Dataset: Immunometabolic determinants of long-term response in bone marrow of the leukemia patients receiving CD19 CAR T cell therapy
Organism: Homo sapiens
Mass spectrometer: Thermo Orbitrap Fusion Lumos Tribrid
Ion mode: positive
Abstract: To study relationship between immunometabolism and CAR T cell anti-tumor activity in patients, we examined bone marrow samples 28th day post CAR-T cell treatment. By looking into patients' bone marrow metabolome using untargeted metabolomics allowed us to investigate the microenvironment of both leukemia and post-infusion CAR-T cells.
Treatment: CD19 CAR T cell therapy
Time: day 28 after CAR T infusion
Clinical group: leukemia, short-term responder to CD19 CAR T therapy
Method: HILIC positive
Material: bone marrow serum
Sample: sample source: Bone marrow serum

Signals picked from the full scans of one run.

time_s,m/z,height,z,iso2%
405,102.0913,2.0e5,-,-
405,223.1078,1.2e6,1,-
405,344.2067,9.2e5,1,-
405,118.1226,6.4e5,-,-
405,278.1387,5.4e5,-,-
405,148.0968,5.2e5,-,-
405,144.9820,2.7e5,-,-
406,203.0526,1.3e6,1,-
406,145.0759,4.0e5,-,-
406,111.0165,3.8e5,-,-
406,231.0840,3.7e5,-,-
406,80.0494,3.1e5,-,-
406,203.0815,3.0e5,-,-
406,294.1338,3.0e5,1,-
406,91.0502,2.9e5,-,-
406,359.1244,2.8e5,-,-
406,248.0428,2.0e5,-,-
406,346.2224,1.9e5,-,-
406,219.0266,1.9e5,-,-
406,230.0700,1.9e5,-,-
406,444.3794,1.8e5,-,-
406,300.1556,1.0e6,1,-
406,176.0658,8.9e5,-,-
406,322.1374,7.6e5,1,-
406,112.0617,4.3e5,-,-
406,218.0924,3.8e5,-,-
406,163.0536,3.6e5,-,-
406,126.0913,3.5e5,-,-
406,210.9931,3.4e5,-,-
406,200.0230,3.3e5,-,-
406,301.0615,3.0e5,-,-
406,113.0821,2.1e5,-,-
406,152.0706,2.0e5,-,-
406,430.1616,1.9e5,-,-
406,554.9050,1.9e5,-,-
406,133.0989,1.8e5,-,-
406,156.1131,1.7e5,-,-
407,140.0019,1.8e6,1,-
407,181.0285,1.1e6,1,-
408,199.0012,1.1e6,-,-
408,83.0603,7.5e5,1,-
408,122.0811,6.7e5,-,-
408,98.0964,6.1e5,-,-
408,318.0520,5.5e5,1,-
408,130.0975,5.4e5,-,-
408,201.0692,4.6e5,-,-
408,200.9966,4.4e5,-,-
408,228.0198,4.4e5,-,-
408,98.0712,4.3e5,-,-
408,114.0662,3.5e5,-,-
408,537.8788,2.7e5,1,-
408,494.0838,2.3e5,-,-
408,279.0387,2.1e5,-,-
408,99.0552,1.9e5,-,-
408,132.9983,1.7e5,-,-
408,197.1284,1.6e5,-,-
408,296.0701,1.7e6,1,-
408,74.0964,1.2e6,-,-
408,125.1073,9.2e5,-,-
408,160.0968,6.5e5,-,-
408,472.1018,5.1e5,1,-
408,75.0553,3.7e5,-,-
408,217.1047,3.5e5,-,-
408,377.1664,3.0e5,-,-
408,157.9746,2.7e5,-,-
408,158.0125,2.5e5,-,-
408,180.9784,1.9e5,-,-
409,96.9217,2.7e5,-,-
409,237.0870,2.3e5,-,-
409,100.0869,1.9e5,-,-
409,225.2074,1.8e5,-,-
409,192.0398,4.1e5,-,-
409,139.9145,1.8e5,-,-
410,158.0402,4.5e5,-,-
410,243.0015,4.1e5,-,-
410,210.0117,3.5e5,-,-
410,332.0893,3.5e5,-,-
410,316.0945,3.3e5,-,-
410,437.2064,2.6e5,-,-
410,373.2348,2.5e5,-,-
410,276.9847,2.1e5,-,-
411,178.8734,9.6e5,-,-
411,403.9677,6.2e5,-,-
411,305.9909,5.8e5,-,-
411,232.8110,4.7e5,-,-
411,424.2826,3.7e5,-,-
411,506.8011,3.7e5,-,-
411,198.0527,2.9e5,-,-
411,330.7878,2.2e5,-,-
411,241.9979,2.1e5,-,-
411,114.8929,1.0e6,-,-
411,406.8268,4.6e5,-,-
411,504.8036,4.5e5,-,-
411,470.8061,3.2e5,-,-
411,602.7809,2.8e5,-,-
412,140.9363,1.1e6,-,-
412,236.9012,3.6e5,-,-
412,386.8656,1.9e5,-,-
412,434.8676,1.6e6,-,-
412,310.8474,1.1e6,-,-
412,630.8217,9.7e5,-,-
412,318.8787,8.9e5,-,-
412,362.9048,7.7e5,-,-
412,334.8685,4.7e5,-,-
412,83.2229,4.5e5,-,-
412,264.9279,4.0e5,-,-
412,83.2244,3.8e5,-,-
412,408.8246,3.3e5,-,-
412,220.9015,3.3e5,-,-
412,320.8771,3.0e5,-,-
412,190.9119,2.9e5,-,-
412,312.8451,2.6e5,-,-
412,122.9245,2.6e5,-,-
412,137.9403,2.4e5,-,-
412,164.9350,2.2e5,-,-
412,83.7225,2.1e5,-,-
412,460.8822,1.9e5,-,-
412,416.8565,1.8e5,-,-
413,178.2884,1.3e6,-,-
413,168.9488,4.1e5,-,-
413,728.7986,3.1e5,-,-
413,612.8491,2.3e5,-,-
413,206.9821,2.0e5,-,-
413,237.8916,1.8e5,-,-
413,192.9663,1.7e5,-,-
413,273.1363,3.9e5,-,-
413,79.9897,3.6e5,-,-
413,364.9031,2.6e5,-,-
413,77.9264,2.3e5,-,-
413,604.7789,2.1e5,-,-
414,610.8512,4.9e5,-,-
414,514.8722,4.0e5,-,-
414,210.8727,2.1e5,-,-
414,94.9296,1.2e6,-,-
414,512.8739,1.1e6,-,-
414,290.8839,8.6e5,-,-
414,392.9064,7.4e5,-,-
414,372.8293,7.1e5,-,-
414,374.8272,2.5e5,-,-
414,192.9066,2.5e5,-,-
415,118.0861,1.1e6,-,-
415,312.9023,3.9e5,-,-
415,233.9931,3.7e5,-,-
415,224.0685,3.0e5,-,-
415,314.8980,2.2e5,-,-
415,193.9617,2.0e5,-,-
415,394.9045,1.9e5,-,-
416,140.0017,8.3e5,-,-
416,294.9295,6.4e5,-,-
416,186.1125,5.3e5,-,-
416,300.9465,4.2e5,-,-
416,237.9879,3.2e5,-,-
416,316.0946,2.9e5,1,-
416,164.9462,2.8e5,-,-
416,332.0897,2.8e5,1,-
416,189.0524,4.1e5,-,-
416,329.2090,3.9e5,-,-
416,124.0869,3.5e5,-,-
416,120.9662,2.1e5,-,-
416,274.9098,1.7e5,-,-
417,233.0788,1.2e6,1,-
417,277.1047,3.2e5,-,-
417,160.0368,3.2e5,-,-
417,343.2243,2.2e5,-,-
417,323.9472,1.9e5,-,-
417,139.9146,1.7e5,-,-
417,251.1368,1.7e5,-,-
417,261.0736,1.7e5,-,-
417,196.9524,1.6e5,-,-
417,132.1019,6.4e5,1,-
417,160.9013,6.0e5,-,-
417,100.0869,2.1e5,-,-
417,227.9680,1.8e5,-,-
418,225.9702,1.3e6,-,-
419,125.1073,7.4e5,-,-
419,89.0345,6.1e5,-,-
419,265.1769,2.3e5,-,-
419,133.0318,1.5e6,1,4
419,74.0964,1.2e6,-,-
419,102.0372,1.1e6,-,-
419,209.9962,6.9e5,-,-
419,126.1364,5.8e5,-,-
419,104.1069,4.2e5,-,-
419,104.0528,3.8e5,-,-
420,124.0869,5.8e5,-,-
420,194.8548,3.4e5,-,-
420,102.0549,1.7e5,-,-
420,194.0222,1.7e5,-,-
420,195.0531,1.3e6,1,7
420,88.0756,4.3e5,-,-
420,102.0913,2.7e5,-,-
421,150.0774,9.3e5,1,-
421,120.0806,1.9e5,-,-
422,179.0792,1.2e6,1,-
422,83.0603,9.5e5,1,-
422,399.2502,3.6e5,1,-
422,202.9693,2.6e5,-,-
422,125.0821,2.4e5,-,-
422,112.0617,1.8e5,-,-
422,467.1770,1.8e5,-,-
422,220.1331,1.7e5,-,-
422,198.0696,1.7e5,-,-
423,262.1650,1.4e6,1,-
423,125.1073,8.6e5,-,-
423,126.1364,5.6e5,-,-
423,97.0759,2.9e5,-,-
423,158.0123,2.4e5,-,-
423,291.2529,2.2e5,-,-
423,122.0809,3.9e5,-,-
423,175.1076,1.8e5,-,-
424,140.0017,1.5e6,-,-
424,74.0963,1.2e6,-,-
424,116.0816,1.1e6,-,-
424,181.0283,9.6e5,-,-
424,230.1247,5.8e5,-,-
424,180.9783,2.6e5,-,-
424,144.9273,2.5e5,-,-
424,187.1440,1.7e5,-,-
424,85.0282,1.8e6,-,-
424,99.0550,7.3e5,-,-
424,200.9966,5.6e5,-,-
424,104.9921,5.3e5,-,-
424,157.9744,3.2e5,-,-
424,377.1661,2.0e5,-,-
425,99.0550,6.0e5,-,-
425,221.9565,2.3e5,-,-
426,279.0931,3.5e5,-,-
426,308.2794,1.7e5,-,-
426,218.1494,8.1e5,-,-
426,202.2166,2.2e5,-,-
426,308.1075,1.7e5,-,-
427,167.0310,7.5e5,-,-
427,124.0867,6.5e5,-,-
427,183.0050,4.3e5,-,-
427,202.1800,1.7e5,-,-
427,205.1206,1.4e6,-,-
427,145.0491,5.2e5,-,-
427,104.0701,4.9e5,-,-
427,178.2882,3.4e5,-,-
427,139.1228,2.8e5,-,-
427,205.1342,2.6e5,-,-
427,178.8806,2.3e5,-,-
427,302.0903,1.9e5,-,-
427,201.0256,1.8e5,-,-
428,125.1069,8.7e5,-,-
428,239.1487,3.4e5,-,-
428,204.5243,1.7e5,-,-
428,162.0134,2.9e5,-,-
428,139.9877,2.7e5,-,-
428,177.9872,1.7e5,-,-
429,199.0011,1.4e6,-,-
429,532.2508,5.0e5,1,-
429,221.0417,4.7e5,-,-
429,171.1490,1.8e5,-,-
429,261.1303,1.6e5,-,-
429,122.0809,1.1e6,-,-
429,217.1044,6.4e5,-,-
429,151.0964,5.0e5,-,-
429,91.0500,5.0e5,-,-
429,247.1664,4.7e5,-,-
429,205.9819,3.9e5,-,-
429,130.1589,3.0e5,-,-
429,162.9067,3.0e5,-,-
430,106.0860,1.7e6,1,-
430,125.1072,9.2e5,-,-
430,225.2072,5.1e5,-,-
430,241.1545,5.0e5,1,-
430,537.8781,4.1e5,1,-
430,252.0194,3.8e5,-,-
430,194.1173,3.3e5,-,-
430,96.9216,3.2e5,-,-
430,228.0195,2.8e5,-,-
430,95.0602,2.6e5,-,-
430,210.9927,2.2e5,-,-
430,168.1129,1.7e5,-,-
430,156.1130,1.7e5,-,-
431,195.1225,1.3e6,1,10
431,188.1280,1.1e6,1,-
431,554.9044,3.3e5,-,-
431,114.0660,3.2e5,-,-
431,174.1236,2.9e5,-,-
431,86.0599,2.6e5,-,-
431,149.0959,2.0e5,-,-
431,173.0782,2.0e5,-,-
431,172.1331,1.8e5,-,-
431,130.0860,4.4e5,-,-
431,112.0868,4.3e5,-,-
432,190.0084,5.1e5,-,-
432,200.0230,4.1e5,-,-
432,483.1715,2.4e5,-,-
432,140.0018,1.8e6,1,-
432,125.1301,9.5e5,-,-
432,279.0384,6.2e5,-,-
432,74.0236,4.5e5,-,-
432,186.1125,3.8e5,-,-
432,278.1385,3.6e5,1,-
432,239.1002,2.4e5,-,-
432,192.0606,2.3e5,1,-
433,306.1997,2.7e5,-,-
433,170.0787,2.0e5,-,-
433,294.1335,2.0e5,-,-
433,307.1855,1.9e5,-,-
434,242.0773,5.2e5,-,-
434,221.0246,2.7e5,-,-
434,295.0958,2.5e5,-,-
434,180.0866,1.9e5,-,-
434,363.0896,1.8e5,-,-
434,162.0760,1.8e5,-,-
434,218.0924,1.8e5,-,-
434,244.0725,1.7e5,-,-
434,196.0231,5.4e5,-,-
434,80.9477,4.3e5,-,-
434,127.1334,3.9e5,-,-
434,360.1123,2.9e5,-,-
434,329.1671,2.2e5,-,-
434,382.1317,2.0e5,-,-
435,79.1247,1.2e6,-,-
435,357.2785,2.4e5,-,-
435,181.0525,2.1e5,-,-
435,140.0682,3.6e5,-,-
435,187.1441,3.1e5,-,-
435,166.0843,2.0e5,-,-
436,182.0812,1.0e6,-,-
436,128.9534,7.3e5,-,-
436,133.9825,3.2e5,-,-
436,307.1458,1.7e6,-,-
436,226.0452,1.6e6,-,-
436,333.1004,1.6e6,-,-
436,471.1514,1.2e6,-,-
436,284.9723,9.6e5,-,-
436,390.0510,6.7e5,-,-
436,226.9880,6.6e5,-,-
437,141.9989,6.0e5,-,-
437,292.9600,5.7e5,-,-
438,652.0526,1.9e6,-,-
438,366.0373,8.4e5,-,-
438,734.0554,8.1e5,-,-
438,448.0405,7.0e5,-,-
439,244.9540,1.7e6,-,-
439,268.9662,1.0e6,-,-
439,272.0060,1.1e6,-,-
439,381.0122,8.6e5,-,-
439,500.9916,8.0e5,-,-
439,108.2525,6.9e5,-,-
439,246.9510,4.6e5,-,-
440,418.9894,8.0e5,-,-
440,257.1628,1.0e6,-,-
440,87.7513,8.5e5,-,-
440,228.0218,6.7e5,-,-
441,310.0139,1.8e6,-,-
441,87.7497,9.7e5,-,-
441,108.2505,9.1e5,-,-
441,128.7516,6.8e5,-,-
441,679.5176,6.1e5,-,-
441,310.0250,4.5e5,-,-
442,106.9965,1.7e6,-,-
442,720.5165,8.9e5,-,-
442,283.0141,8.1e5,-,-
442,761.5171,7.9e5,-,-
442,408.9607,6.2e5,-,-
442,251.9889,1.8e6,-,-
442,415.9952,1.5e6,-,-
442,187.0110,1.2e6,-,-
442,104.9984,1.0e6,-,-
442,186.9769,6.4e5,-,-
442,273.8015,5.1e5,-,-
443,126.0220,6.7e5,-,-
443,116.9923,8.1e5,-,-
444,297.9886,1.1e6,-,-
444,133.9825,9.4e5,-,-
445,98.0576,5.7e5,-,-
445,269.9940,3.6e5,-,-
445,104.9991,3.6e5,-,-
446,160.0345,1.7e6,-,-
446,326.0563,6.1e5,-,-
446,226.9881,5.9e5,-,-
446,456.9655,4.7e5,-,-
446,538.9687,3.4e5,-,-
446,326.9570,3.3e5,-,-
446,638.9987,3.1e5,-,-
446,127.1398,2.7e5,-,-
446,498.1125,8.3e5,-,-
446,580.1150,5.6e5,-,-
446,448.9785,4.1e5,-,-
446,406.0436,4.0e5,-,-
447,584.0291,1.1e6,-,-
447,292.9599,1.0e6,-,-
447,374.9625,7.9e5,-,-
447,556.9951,5.5e5,-,-
447,277.9988,4.8e5,-,-
447,246.9509,4.6e5,-,-
447,666.0323,4.5e5,-,-
447,335.1097,3.2e5,-,-
447,269.0123,1.3e6,-,-
447,195.9957,7.1e5,-,-
447,366.9752,5.1e5,-,-
447,202.9692,5.1e5,-,-
447,242.0376,3.9e5,-,-
447,171.1036,2.2e5,-,-
447,180.0491,1.8e5,-,-
